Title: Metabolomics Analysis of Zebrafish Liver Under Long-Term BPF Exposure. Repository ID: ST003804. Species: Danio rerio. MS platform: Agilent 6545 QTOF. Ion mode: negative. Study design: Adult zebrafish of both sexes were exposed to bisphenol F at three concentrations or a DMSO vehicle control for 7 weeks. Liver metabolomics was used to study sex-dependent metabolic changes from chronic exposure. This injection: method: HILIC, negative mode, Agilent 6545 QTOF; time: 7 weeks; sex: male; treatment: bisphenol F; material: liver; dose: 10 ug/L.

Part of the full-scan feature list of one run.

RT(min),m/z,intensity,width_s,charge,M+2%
4.55,143.1,4.2e2,42,-,-
4.55,129.0,3.9e2,7,-,-
4.57,162.1,5.1e2,5,-,-
4.58,148.0,6.7e2,6,-,-
4.58,150.0,4.1e2,6,-,-
4.60,91.0,4.0e3,98,-,-
4.60,115.1,4.7e2,11,-,-
4.62,75.0,3.8e2,19,-,-
4.63,332.9,4.9e2,6,-,-
4.63,330.9,4.2e2,5,-,-
4.63,143.1,4.2e2,25,-,-
4.63,87.0,3.6e2,21,-,-
4.65,80.9,3.9e3,8,-,-
4.65,78.9,3.6e3,8,-,-
4.65,254.9,2.1e3,8,-,-
4.65,252.9,2.0e3,8,-,-
4.66,157.1,4.0e2,38,-,-
4.68,171.0,9.8e2,17,-,-
4.68,175.0,3.2e2,11,-,-
4.70,336.9,4.4e2,14,-,-
4.70,155.0,3.6e2,4,-,-
4.71,153.0,6.0e2,6,-,-
4.73,154.9,8.0e2,16,-,-
4.75,173.0,4.3e3,16,1,-
4.75,101.1,3.7e2,44,-,-
4.75,258.9,3.2e2,17,-,-
4.75,171.1,3.1e2,9,-,-
4.78,157.1,4.1e2,23,-,-
4.78,105.0,3.6e2,5,-,-
4.78,92.0,3.5e2,7,-,-
4.80,171.1,2.9e3,9,-,-
4.80,127.1,3.7e2,5,-,-
4.83,173.1,3.7e2,6,-,-
4.85,246.1,6.1e2,9,-,-
4.85,288.9,5.5e2,9,-,-
4.85,346.9,5.5e2,10,-,-
4.85,348.9,4.5e2,9,-,-
4.85,131.0,3.9e2,8,-,-
4.86,208.9,6.8e3,11,1,-
4.86,97.0,3.5e3,9,-,-
4.86,210.9,2.9e3,11,-,-
4.86,99.0,1.4e3,7,-,-
4.88,286.9,9.6e2,11,-,-
4.88,123.9,6.5e2,16,-,-
4.88,132.0,4.0e2,7,-,-
4.91,125.9,5.6e2,14,-,-
4.93,116.1,8.2e2,10,-,-
4.93,212.0,4.7e2,7,-,-
4.96,149.0,3.4e2,8,-,-
4.98,135.0,2.5e3,9,-,-
5.00,114.1,2.6e3,8,-,-
5.00,282.1,5.6e2,9,-,-
5.00,129.0,4.7e2,9,-,-
5.03,138.0,2.3e3,9,-,-
5.03,81.0,3.3e2,13,-,-
5.05,312.0,6.2e2,6,-,-
5.06,337.9,1.4e3,187,-,-
5.06,311.2,3.8e2,29,-,-
5.10,173.0,2.8e3,30,-,-
5.11,310.1,6.0e2,8,-,-
5.15,179.1,6.8e2,9,-,-
5.15,88.0,3.9e2,6,-,-
5.15,140.1,3.8e2,80,-,-
5.18,174.0,6.7e2,34,-,-
5.18,336.9,3.6e2,29,-,-
5.20,157.1,3.5e2,19,-,-
5.21,115.1,5.2e2,35,-,-
5.23,167.0,3.8e2,10,-,-
5.23,325.2,2.9e2,14,-,-
5.25,173.0,6.1e3,34,-,-
5.25,154.9,1.2e3,34,-,-
5.25,232.9,9.8e2,27,-,-
5.25,184.1,4.1e2,87,-,-
5.26,175.0,6.2e2,36,-,-
5.26,293.2,5.0e2,55,-,-
5.26,229.1,3.2e2,16,-,-
5.28,165.0,7.6e2,12,-,-
5.28,105.9,3.5e2,23,-,-
5.33,135.0,1.2e4,8,1,-
5.33,180.1,7.4e2,9,-,-
5.33,157.1,3.3e2,17,-,-
5.34,309.0,8.6e2,9,-,-
5.34,239.0,4.6e2,7,-,-
5.34,335.0,3.8e2,8,-,-
5.34,354.0,3.7e2,5,-,-
5.38,272.9,3.5e2,56,-,-
5.39,95.0,1.2e4,132,-,-
5.41,87.0,3.8e2,5,-,-
5.44,167.0,1.4e3,6,-,-
5.44,168.1,5.0e2,6,-,-
5.46,96.0,7.7e2,128,-,-
5.46,154.0,4.6e2,9,-,-
5.49,102.1,6.0e2,11,-,-
5.51,377.0,9.1e2,8,-,-
5.51,385.0,3.4e2,5,-,-
5.53,203.1,6.4e4,10,1,1
5.53,403.0,1.1e3,9,-,-
5.53,99.0,9.5e2,12,-,-
5.53,171.0,6.1e2,10,-,-
5.53,402.0,3.1e2,4,-,-
5.59,383.1,8.2e2,7,-,-
5.64,367.1,4.6e2,10,-,-
5.64,87.0,4.0e2,30,-,-
5.64,157.1,3.5e2,29,-,-
5.66,149.0,5.5e2,21,-,-
5.66,225.1,3.0e2,8,-,-
5.68,245.0,4.1e3,8,-,-
5.68,173.0,3.5e2,18,-,-
5.71,201.0,3.8e2,20,-,-
5.73,283.3,4.9e2,500,-,-
5.73,190.0,4.2e2,18,-,-
5.73,130.0,3.3e2,25,-,-
5.73,784.2,3.2e2,4,-,-
5.76,85.0,4.2e2,19,-,-
5.78,195.1,3.7e3,9,-,-
5.78,311.2,4.0e2,23,-,-
5.78,105.9,3.6e2,38,-,-
5.84,165.0,1.1e3,7,-,-
5.86,299.0,3.0e2,10,-,-
5.89,215.0,2.7e3,25,-,-
5.89,101.0,1.5e3,24,-,-
5.89,217.0,9.6e2,22,-,-
5.89,349.2,4.9e2,21,-,-
5.89,128.0,3.9e2,7,-,-
5.91,179.1,9.7e3,22,1,-
5.91,89.0,6.8e3,23,-,-
5.91,359.1,2.7e3,9,1,26
5.91,113.0,1.9e3,23,-,-
5.91,161.0,1.8e3,24,-,-
5.91,71.0,1.7e3,23,-,-
5.91,131.0,5.0e2,23,-,-
5.91,239.0,4.2e2,18,-,-
5.91,473.2,4.0e2,18,-,-
5.91,225.1,3.2e2,5,-,-
5.92,298.1,5.6e3,4,1,-
5.92,143.0,1.0e3,24,-,-
5.92,215.1,4.6e2,26,-,-
5.92,367.1,4.3e2,6,-,-
5.94,104.0,2.7e3,208,-,-
5.96,118.1,7.9e3,6,-,-
5.96,292.0,7.3e2,5,-,-
5.96,146.0,3.9e2,8,-,-
5.96,383.1,3.4e2,5,-,-
5.97,304.1,6.7e3,6,1,-
5.99,271.0,6.8e2,5,-,-
6.01,124.0,8.5e4,5,-,-
6.06,88.0,3.2e3,8,-,-
6.06,80.0,3.2e3,12,-,-
6.06,130.1,1.9e3,8,-,-
6.06,560.9,3.7e2,105,-,-
6.07,124.0,1.2e5,8,1,3
6.07,157.1,4.1e2,44,-,-
6.09,249.0,8.1e3,12,1,8
6.09,624.1,5.0e2,12,-,-
6.09,749.1,4.7e2,9,-,-
6.11,499.1,7.6e2,13,-,-
6.11,874.1,4.6e2,8,-,-
6.11,999.1,2.9e2,4,-,-
6.17,318.1,1.2e3,8,-,-
6.17,171.0,9.3e2,8,-,-
6.24,298.0,3.7e3,10,1,12
6.24,271.0,7.9e2,10,-,-
6.26,279.1,5.8e2,7,-,-
6.26,376.0,5.7e2,8,-,-
6.31,403.6,4.1e2,6,-,-
6.31,173.0,3.1e2,14,-,-
6.32,154.9,9.2e2,12,-,-
6.32,232.9,7.8e2,9,-,-
6.32,808.1,6.9e2,8,-,-
6.34,173.0,5.0e3,10,1,9
6.34,116.9,1.2e3,32,-,-
6.36,195.1,1.6e3,19,-,-
6.36,328.0,3.4e2,4,-,-
6.36,121.0,2.9e2,11,-,-
6.37,154.1,3.0e3,18,1,-
6.37,146.1,6.6e2,4,-,-
6.37,165.0,3.8e2,32,-,-
6.39,143.1,3.9e2,75,-,-
6.41,157.1,3.4e2,28,-,-
6.42,145.1,2.4e4,8,1,-
6.42,319.0,2.4e3,9,-,-
6.42,313.1,1.2e3,7,-,-
6.42,127.1,8.3e2,8,-,-
6.42,300.1,3.2e2,5,-,-
6.44,291.1,1.2e3,7,-,-
6.44,167.0,4.7e2,9,-,-
6.47,131.0,3.1e3,11,-,-
6.51,305.0,6.5e2,9,-,-
6.51,129.0,5.4e2,19,-,-
6.52,131.0,5.0e3,6,-,-
6.52,113.0,4.7e2,6,-,-
6.55,209.0,6.5e2,15,-,-
6.55,487.2,4.3e2,4,-,-
6.55,87.0,3.7e2,25,-,-
6.57,191.0,1.6e3,17,-,-
6.57,473.2,6.7e2,6,-,-
6.57,87.0,5.1e2,13,-,-
6.59,664.1,3.9e2,6,-,-
6.60,161.0,2.1e3,10,-,-
6.64,104.0,1.0e3,8,-,-
